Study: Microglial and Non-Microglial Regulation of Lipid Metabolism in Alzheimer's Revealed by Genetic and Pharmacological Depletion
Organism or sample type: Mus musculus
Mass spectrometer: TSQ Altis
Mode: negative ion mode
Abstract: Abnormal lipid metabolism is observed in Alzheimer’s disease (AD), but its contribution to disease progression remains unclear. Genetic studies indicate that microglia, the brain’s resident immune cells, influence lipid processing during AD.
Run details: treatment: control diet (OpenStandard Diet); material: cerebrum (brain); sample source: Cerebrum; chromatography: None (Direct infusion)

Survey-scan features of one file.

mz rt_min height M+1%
711.1 0.39 5.2e4 -
784.1 0.39 5.2e4 -
905.6 0.39 5.1e4 72
828.5 0.39 5.0e4 67
800.3 0.39 4.9e4 -
895.5 0.39 4.8e4 78
950.3 0.39 4.8e4 -
894.1 0.39 4.7e4 -
635.8 0.39 4.4e4 -
880.9 0.39 4.4e4 -
966.0 0.39 4.2e4 -
613.8 0.39 4.1e4 -
980.4 0.39 4.1e4 -
912.8 0.39 3.9e4 -
991.5 0.39 3.8e4 -
965.1 0.39 3.7e4 -
957.1 0.39 3.1e4 -
937.9 0.39 3.0e4 -
923.9 0.39 2.8e4 -
999.4 0.39 2.7e4 -
732.1 0.40 7.0e4 -
657.4 0.40 6.9e4 -
817.3 0.40 6.7e4 -
919.6 0.40 6.6e4 -
608.7 0.40 6.4e4 -
853.7 0.40 6.4e4 -
820.7 0.40 6.3e4 -
852.7 0.40 6.0e4 -
769.4 0.40 5.8e4 -
715.3 0.40 5.5e4 -
739.8 0.40 5.4e4 -
973.5 0.40 5.1e4 71
952.4 0.40 5.1e4 -
648.8 0.40 5.1e4 -
924.6 0.40 5.0e4 -
640.9 0.40 4.8e4 -
737.6 0.40 4.8e4 -
654.9 0.40 4.6e4 -
860.9 0.40 4.0e4 -
944.4 0.40 3.8e4 -
915.2 0.40 3.4e4 -
960.1 0.40 3.1e4 -
893.1 0.40 2.9e4 -
971.6 0.40 2.9e4 -
812.7 0.41 7.1e4 -
737.1 0.41 6.9e4 -
811.5 0.41 6.7e4 -
846.7 0.41 6.1e4 -
633.0 0.41 6.0e4 -
848.0 0.41 5.9e4 -
602.2 0.41 5.9e4 -
780.9 0.41 5.6e4 -
693.0 0.41 5.4e4 -
640.2 0.41 5.1e4 -
607.2 0.41 5.1e4 -
784.8 0.41 4.9e4 -
843.2 0.41 4.8e4 -
727.9 0.41 4.6e4 -
884.4 0.41 4.6e4 -
872.0 0.41 4.3e4 -
635.4 0.41 4.1e4 -
972.3 0.41 4.0e4 -
669.4 0.41 3.9e4 -
932.8 0.41 3.2e4 -
762.5 0.43 1.8e5 -
702.5 0.43 7.9e4 -
753.4 0.43 7.6e4 -
724.5 0.43 7.3e4 -
837.5 0.43 7.2e4 -
844.6 0.43 7.2e4 -
804.5 0.43 7.1e4 -
862.5 0.43 7.1e4 -
975.5 0.43 6.4e4 -
808.0 0.43 6.1e4 -
858.1 0.43 5.2e4 -
705.9 0.43 5.1e4 -
890.7 0.43 5.0e4 -
819.5 0.43 5.0e4 -
668.1 0.43 4.9e4 -
692.0 0.43 4.8e4 -
809.5 0.43 4.8e4 -
969.8 0.43 4.0e4 -
957.8 0.43 3.3e4 -
913.9 0.43 3.2e4 -
931.4 0.43 2.9e4 -
773.8 0.44 1.0e5 -
729.5 0.44 8.6e4 -
684.2 0.44 8.5e4 -
600.9 0.44 7.5e4 -
694.5 0.44 6.7e4 -
723.3 0.44 6.2e4 -
614.5 0.44 6.1e4 -
611.2 0.44 5.3e4 -
682.7 0.44 5.2e4 -
698.0 0.44 5.2e4 -
741.6 0.44 4.9e4 -
987.6 0.44 4.6e4 86
861.3 0.44 4.5e4 -
859.8 0.44 4.4e4 -
615.3 0.44 4.3e4 -
608.3 0.44 4.3e4 -
968.9 0.44 3.4e4 -
908.0 0.44 3.0e4 -
675.1 0.44 3.0e4 -
927.2 0.44 2.2e4 -
744.2 0.45 8.8e4 -
812.4 0.45 7.6e4 -
735.0 0.45 6.9e4 -
772.0 0.45 6.5e4 -
603.9 0.45 6.0e4 -
665.0 0.45 5.8e4 -
911.6 0.45 5.2e4 -
781.5 0.45 4.8e4 -
878.8 0.45 4.7e4 -
920.9 0.45 4.3e4 -
859.4 0.45 4.0e4 -
853.4 0.45 4.0e4 -
997.6 0.45 3.6e4 -
966.4 0.45 3.2e4 -
914.4 0.45 3.0e4 -
675.5 0.47 8.8e4 -
701.5 0.47 6.7e4 -
808.9 0.47 6.4e4 -
681.2 0.47 6.0e4 -
716.7 0.47 6.0e4 -
627.1 0.47 6.0e4 -
628.9 0.47 4.8e4 -
942.1 0.47 4.4e4 -
622.1 0.47 4.4e4 -
909.6 0.47 4.1e4 86
831.8 0.47 3.0e4 -
761.9 0.48 7.2e4 -
654.0 0.48 6.0e4 -
601.8 0.48 5.8e4 -
757.9 0.48 5.6e4 -
825.5 0.48 5.4e4 -
629.4 0.48 5.4e4 -
705.0 0.48 5.1e4 -
680.3 0.48 5.0e4 -
618.1 0.48 4.4e4 -
934.3 0.48 4.1e4 -
916.9 0.48 3.5e4 -
919.8 0.48 3.5e4 -
855.0 0.48 3.4e4 -
902.1 0.48 3.4e4 -
998.1 0.48 3.2e4 99
954.2 0.48 3.0e4 -
950.6 0.48 2.7e4 -
883.5 0.49 9.1e4 -
658.9 0.49 8.1e4 -
743.3 0.49 7.6e4 -
665.8 0.49 7.3e4 -
797.4 0.49 6.5e4 -
730.2 0.49 6.3e4 -
627.5 0.49 4.8e4 -
930.9 0.49 4.4e4 -
655.8 0.49 4.4e4 -
909.1 0.49 3.8e4 -
855.8 0.49 3.5e4 -
846.4 0.51 7.0e4 80
614.9 0.51 6.2e4 -
916.3 0.51 5.6e4 -
736.2 0.51 5.4e4 -
608.9 0.51 5.1e4 -
705.3 0.51 4.3e4 -
988.0 0.51 4.1e4 -
865.2 0.51 4.0e4 -
981.3 0.51 3.8e4 -
783.6 0.51 3.6e4 -
932.3 0.51 3.5e4 -
946.2 0.51 3.4e4 -
725.2 0.52 7.4e4 -
740.4 0.52 7.1e4 -
609.8 0.52 6.9e4 -
696.1 0.52 5.7e4 -
677.2 0.52 5.4e4 -
814.1 0.52 5.1e4 -
801.4 0.52 4.6e4 -
869.5 0.52 4.2e4 -
967.2 0.52 3.2e4 -
928.3 0.52 2.9e4 -
972.2 0.52 2.8e4 -
983.9 0.52 2.7e4 -
933.6 0.52 2.7e4 85
725.6 0.53 8.1e4 -
818.5 0.53 7.2e4 -
857.4 0.53 6.8e4 -
754.9 0.53 6.4e4 -
814.5 0.53 6.0e4 -
642.6 0.53 6.0e4 -
633.9 0.53 4.7e4 -
896.0 0.53 4.2e4 -
606.4 0.53 4.0e4 -
968.5 0.53 3.8e4 -
872.7 0.53 3.8e4 -
963.6 0.53 3.4e4 -
938.7 0.53 2.9e4 -
821.5 0.55 7.6e4 -
759.0 0.55 5.9e4 -
959.1 0.55 5.2e4 -
830.2 0.55 4.3e4 -
703.7 0.55 4.1e4 -
929.4 0.55 3.7e4 86
939.7 0.55 3.6e4 -
907.7 0.55 2.9e4 -
951.1 0.55 2.7e4 -
919.2 0.55 2.6e4 -
728.5 0.56 1.4e5 -
656.6 0.56 6.4e4 -
870.8 0.56 5.8e4 -
758.5 0.56 5.7e4 -
624.9 0.56 5.6e4 -
624.1 0.56 5.4e4 -
604.5 0.56 5.2e4 -
718.0 0.56 5.1e4 -
901.2 0.56 4.5e4 78
787.3 0.56 4.4e4 -
800.6 0.56 3.8e4 -
851.9 0.56 3.6e4 -
783.2 0.56 3.5e4 -
935.4 0.56 3.4e4 -
693.4 0.57 9.8e4 -
694.5 0.57 7.2e4 -
858.6 0.57 5.5e4 -
786.5 0.57 5.3e4 -
847.3 0.57 4.8e4 -
613.5 0.57 4.5e4 -
948.3 0.57 4.0e4 -
945.5 0.57 3.9e4 -
961.3 0.57 3.8e4 -
899.5 0.57 3.3e4 -
843.2 0.57 3.1e4 -
983.5 0.57 2.8e4 -
742.4 0.59 9.3e4 -
833.0 0.59 9.2e4 -
878.6 0.59 5.8e4 -
683.2 0.59 5.3e4 -
607.9 0.59 5.3e4 -
619.6 0.59 5.1e4 -
787.8 0.59 4.7e4 -
662.7 0.59 4.4e4 -
973.4 0.59 4.3e4 -
990.3 0.59 4.0e4 -
912.2 0.59 3.0e4 -
995.1 0.59 2.7e4 -
963.9 0.59 2.6e4 -
953.2 0.59 2.5e4 -
917.3 0.59 2.5e4 -
978.9 0.59 2.3e4 -
754.1 0.60 7.4e4 -
752.9 0.60 6.8e4 -
719.9 0.60 6.2e4 -
663.1 0.60 5.3e4 -
732.5 0.60 4.9e4 -
802.0 0.60 4.6e4 -
661.5 0.60 4.2e4 -
854.3 0.60 4.2e4 -
894.1 0.60 4.1e4 85
633.4 0.60 3.9e4 -
829.2 0.60 3.9e4 -
898.7 0.60 3.4e4 -
660.2 0.60 2.8e4 -
900.8 0.60 2.6e4 -
893.0 0.60 2.3e4 -
773.5 0.61 8.2e4 -
779.6 0.61 7.5e4 -
737.6 0.61 5.2e4 -
714.7 0.61 4.8e4 -
947.6 0.61 4.4e4 -
855.4 0.61 4.4e4 -
825.8 0.61 4.4e4 -
910.4 0.61 4.0e4 55
986.3 0.61 3.6e4 -
649.4 0.61 3.3e4 -
965.8 0.61 2.8e4 -
877.7 0.63 4.8e4 -
875.9 0.63 4.3e4 -
918.3 0.63 4.2e4 -
947.2 0.63 4.2e4 -
625.1 0.63 4.0e4 -
893.5 0.63 4.0e4 -
897.0 0.63 3.8e4 -
612.6 0.63 3.5e4 -
901.7 0.63 3.3e4 -
829.6 0.63 3.0e4 -
860.1 0.63 2.9e4 -
997.3 0.63 2.7e4 80
964.6 0.63 1.9e4 -
605.0 0.64 6.2e4 -
735.0 0.64 6.2e4 -
861.8 0.64 6.1e4 -
723.6 0.64 5.9e4 -
609.7 0.64 5.2e4 -
618.5 0.64 4.9e4 -
628.6 0.64 4.8e4 -
928.4 0.64 4.1e4 -
904.1 0.64 4.0e4 -
951.4 0.64 3.1e4 -
962.7 0.64 2.8e4 -
822.1 0.65 6.4e4 -
815.6 0.65 5.0e4 -
605.9 0.65 4.8e4 -
830.7 0.65 4.4e4 -
784.6 0.65 3.8e4 -
864.2 0.65 2.8e4 -
903.1 0.65 2.6e4 -
844.6 0.67 9.9e4 -
738.4 0.67 7.9e4 -
613.9 0.67 6.1e4 -
943.4 0.67 5.8e4 -
797.6 0.67 5.5e4 -
711.1 0.67 5.2e4 -
677.6 0.67 5.2e4 -
813.6 0.67 4.8e4 -
882.2 0.67 4.3e4 -
669.9 0.67 4.3e4 -
970.9 0.67 4.0e4 -
859.4 0.67 3.8e4 -
630.1 0.67 3.6e4 -
973.0 0.67 3.0e4 -
607.5 0.67 3.0e4 -
726.2 0.68 6.7e4 -
743.5 0.68 6.5e4 -
730.6 0.68 5.6e4 -
759.7 0.68 5.3e4 -
702.8 0.68 4.8e4 -
632.2 0.68 4.4e4 -
977.8 0.68 4.0e4 -
897.5 0.68 3.9e4 -
979.8 0.68 3.5e4 -
956.7 0.68 3.0e4 -
867.8 0.68 2.4e4 -
922.0 0.68 2.4e4 -
674.9 0.69 5.9e4 -
612.0 0.69 5.5e4 -
831.8 0.69 5.1e4 -
609.3 0.69 5.0e4 -
737.0 0.69 4.9e4 -
654.1 0.69 4.8e4 -
810.2 0.69 4.7e4 -
770.0 0.69 4.3e4 -
714.1 0.69 4.2e4 -
655.2 0.69 4.1e4 -
802.7 0.69 4.1e4 -
849.8 0.69 3.7e4 -
985.8 0.69 3.1e4 -
814.1 0.69 3.1e4 -
935.7 0.69 2.9e4 -
658.5 0.71 6.0e4 -
734.4 0.71 5.6e4 -
754.9 0.71 5.6e4 -
807.2 0.71 5.0e4 -
712.1 0.71 5.0e4 -
823.9 0.71 4.6e4 -
877.4 0.71 4.1e4 -
855.8 0.71 3.8e4 -
963.1 0.71 3.1e4 -
956.3 0.71 2.4e4 -
958.1 0.71 2.2e4 -
761.4 0.72 6.7e4 -
843.5 0.72 5.2e4 -
672.8 0.72 4.8e4 -
730.2 0.72 4.5e4 -
662.8 0.72 4.3e4 -
610.1 0.72 4.1e4 -
940.0 0.72 3.6e4 -
982.6 0.72 3.3e4 -
932.9 0.72 3.3e4 -
960.2 0.72 3.2e4 -
958.6 0.72 3.1e4 -
869.6 0.72 3.0e4 -
816.8 0.73 8.0e4 -
619.0 0.73 7.5e4 -
676.0 0.73 6.3e4 -
637.1 0.73 6.1e4 66
674.1 0.73 4.7e4 -
633.1 0.73 4.1e4 -
742.1 0.73 4.0e4 -
872.7 0.73 3.8e4 -
827.2 0.73 3.5e4 -
702.1 0.75 5.7e4 -
635.2 0.75 5.2e4 -
680.7 0.75 4.8e4 -
645.7 0.75 4.7e4 63
881.6 0.75 4.2e4 -
966.1 0.75 3.9e4 -
927.6 0.75 3.6e4 -
991.0 0.75 3.5e4 -
976.2 0.75 3.5e4 -
920.2 0.75 3.2e4 84
855.0 0.75 2.7e4 -
954.1 0.75 2.5e4 -
786.6 0.76 1.0e5 -
798.7 0.76 7.0e4 -
695.3 0.76 5.4e4 -
665.3 0.76 5.2e4 -
800.0 0.76 4.4e4 -
872.3 0.76 3.1e4 -
955.9 0.76 2.9e4 -
858.3 0.78 6.2e4 -
